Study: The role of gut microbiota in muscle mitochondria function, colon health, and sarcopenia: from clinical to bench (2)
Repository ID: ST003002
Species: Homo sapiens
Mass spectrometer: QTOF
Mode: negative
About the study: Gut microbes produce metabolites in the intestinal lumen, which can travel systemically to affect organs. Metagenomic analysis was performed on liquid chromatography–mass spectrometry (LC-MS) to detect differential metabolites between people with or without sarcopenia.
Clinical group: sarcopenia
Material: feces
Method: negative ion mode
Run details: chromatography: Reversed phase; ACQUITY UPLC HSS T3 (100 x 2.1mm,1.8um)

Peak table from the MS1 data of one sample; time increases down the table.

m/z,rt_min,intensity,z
193.050,4.09,1.2e3,-
335.161,4.10,1.1e3,-
303.135,4.10,6.6e2,-
285.170,4.10,6.2e2,-
262.025,4.10,5.5e2,-
420.158,4.10,5.4e2,-
575.134,4.11,5.3e2,-
245.139,4.11,4.6e2,-
259.049,4.12,8.4e2,-
307.140,4.12,6.0e2,-
168.887,4.12,4.5e2,-
261.134,4.12,4.4e2,-
187.098,4.12,4.2e2,-
371.137,4.12,4.1e2,-
197.903,4.12,3.6e2,-
183.064,4.13,8.1e2,-
319.128,4.13,4.7e2,-
259.145,4.13,1.1e3,-
694.157,4.14,7.3e2,-
734.045,4.15,1.4e3,1
229.108,4.15,1.1e3,-
723.173,4.15,1.0e3,-
667.138,4.15,7.0e2,-
698.069,4.15,5.6e2,-
701.191,4.15,4.7e2,-
669.137,4.15,3.1e2,-
514.893,4.15,2.6e2,-
654.165,4.16,1.4e3,1
937.273,4.16,8.3e2,-
774.016,4.16,7.4e2,-
752.087,4.16,6.1e2,-
729.128,4.16,5.1e2,-
289.111,4.16,4.9e2,-
730.133,4.16,4.4e2,-
291.127,4.16,3.9e2,-
286.047,4.16,3.7e2,-
239.129,4.17,8.0e2,-
691.183,4.17,5.5e2,-
430.207,4.17,3.5e2,-
367.211,4.18,1.1e3,-
